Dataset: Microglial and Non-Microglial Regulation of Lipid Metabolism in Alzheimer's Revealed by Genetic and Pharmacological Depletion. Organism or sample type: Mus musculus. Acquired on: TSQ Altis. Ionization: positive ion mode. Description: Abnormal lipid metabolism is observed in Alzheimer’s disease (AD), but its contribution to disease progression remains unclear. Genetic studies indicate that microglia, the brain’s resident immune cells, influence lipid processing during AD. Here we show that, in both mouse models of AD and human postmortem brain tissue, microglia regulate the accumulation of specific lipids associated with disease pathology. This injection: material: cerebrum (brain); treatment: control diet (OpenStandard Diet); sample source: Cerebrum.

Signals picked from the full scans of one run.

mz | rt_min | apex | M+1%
944.7 | 5.93 | 2.3e5 | -
874.4 | 5.95 | 3.5e5 | -
912.8 | 5.95 | 3.3e5 | -
927.9 | 5.95 | 2.8e5 | -
662.2 | 5.95 | 2.7e5 | -
958.8 | 5.95 | 2.6e5 | -
894.5 | 5.95 | 2.5e5 | -
983.6 | 5.95 | 2.4e5 | -
646.7 | 5.95 | 2.2e5 | -
960.8 | 5.95 | 2.2e5 | -
921.1 | 5.95 | 2.1e5 | -
974.4 | 5.95 | 2.1e5 | -
642.6 | 5.95 | 2.0e5 | -
646.5 | 5.96 | 5.7e5 | -
637.4 | 5.96 | 2.8e5 | -
941.3 | 5.96 | 2.7e5 | -
936.6 | 5.96 | 2.7e5 | -
936.0 | 5.96 | 2.5e5 | 77
617.8 | 5.96 | 2.3e5 | -
955.3 | 5.96 | 2.3e5 | -
965.3 | 5.96 | 2.0e5 | -
709.6 | 5.97 | 7.3e5 | -
626.4 | 5.97 | 3.6e5 | -
619.1 | 5.97 | 2.6e5 | -
925.8 | 5.97 | 2.5e5 | -
994.6 | 5.97 | 2.3e5 | -
726.2 | 5.97 | 2.2e5 | -
947.9 | 5.97 | 2.1e5 | -
992.9 | 5.97 | 2.1e5 | -
623.3 | 5.99 | 4.7e5 | -
896.6 | 5.99 | 4.6e5 | -
895.8 | 5.99 | 4.2e5 | -
853.4 | 5.99 | 3.4e5 | -
691.7 | 5.99 | 3.1e5 | -
727.6 | 5.99 | 3.0e5 | -
880.0 | 5.99 | 2.5e5 | -
927.2 | 5.99 | 2.4e5 | -
935.0 | 5.99 | 2.2e5 | -
939.4 | 5.99 | 2.2e5 | -
706.0 | 5.99 | 2.1e5 | -
905.9 | 5.99 | 2.0e5 | -
877.0 | 5.99 | 2.0e5 | -
748.7 | 6.00 | 4.9e5 | -
656.5 | 6.00 | 3.9e5 | -
908.6 | 6.00 | 3.6e5 | -
981.5 | 6.00 | 2.4e5 | -
924.7 | 6.00 | 2.4e5 | -
891.7 | 6.00 | 2.3e5 | -
907.4 | 6.00 | 2.0e5 | -
988.8 | 6.01 | 3.3e5 | -
922.4 | 6.01 | 2.9e5 | -
860.2 | 6.01 | 2.4e5 | -
947.3 | 6.01 | 2.3e5 | -
867.7 | 6.01 | 2.2e5 | -
986.4 | 6.03 | 2.4e5 | 90
940.7 | 6.03 | 2.4e5 | -
953.4 | 6.03 | 2.1e5 | -
704.6 | 6.04 | 5.7e5 | -
893.9 | 6.04 | 4.4e5 | 89
627.4 | 6.04 | 3.0e5 | -
873.9 | 6.04 | 2.6e5 | -
968.9 | 6.04 | 2.5e5 | -
993.7 | 6.04 | 2.1e5 | -
658.5 | 6.05 | 5.4e5 | -
980.4 | 6.05 | 2.3e5 | -
869.7 | 6.07 | 5.6e5 | -
602.2 | 6.07 | 2.2e5 | -
698.1 | 6.08 | 2.4e5 | -
721.2 | 6.08 | 2.2e5 | -
843.7 | 6.09 | 8.2e5 | -
931.7 | 6.09 | 4.5e5 | -
642.3 | 6.09 | 3.6e5 | -
870.1 | 6.09 | 2.5e5 | -
641.5 | 6.09 | 2.5e5 | -
957.8 | 6.09 | 2.4e5 | -
960.0 | 6.09 | 2.3e5 | -
674.3 | 6.11 | 9.7e5 | -
900.7 | 6.11 | 4.5e5 | -
871.8 | 6.11 | 3.2e5 | -
882.7 | 6.11 | 2.5e5 | -
616.7 | 6.11 | 2.4e5 | -
963.7 | 6.11 | 2.3e5 | -
678.6 | 6.11 | 2.3e5 | -
662.5 | 6.11 | 2.2e5 | -
893.3 | 6.11 | 2.0e5 | -
633.5 | 6.12 | 9.1e5 | 51
711.5 | 6.12 | 5.4e5 | -
877.6 | 6.12 | 2.5e5 | -
983.1 | 6.12 | 2.4e5 | -
969.4 | 6.12 | 2.4e5 | -
948.9 | 6.12 | 2.3e5 | -
954.3 | 6.12 | 2.3e5 | -
868.1 | 6.12 | 2.1e5 | -
889.3 | 6.12 | 2.1e5 | -
880.1 | 6.12 | 2.0e5 | -
639.6 | 6.13 | 4.1e5 | 52
729.3 | 6.13 | 3.5e5 | -
921.7 | 6.13 | 2.4e5 | -
703.1 | 6.13 | 2.3e5 | -
989.6 | 6.13 | 2.3e5 | -
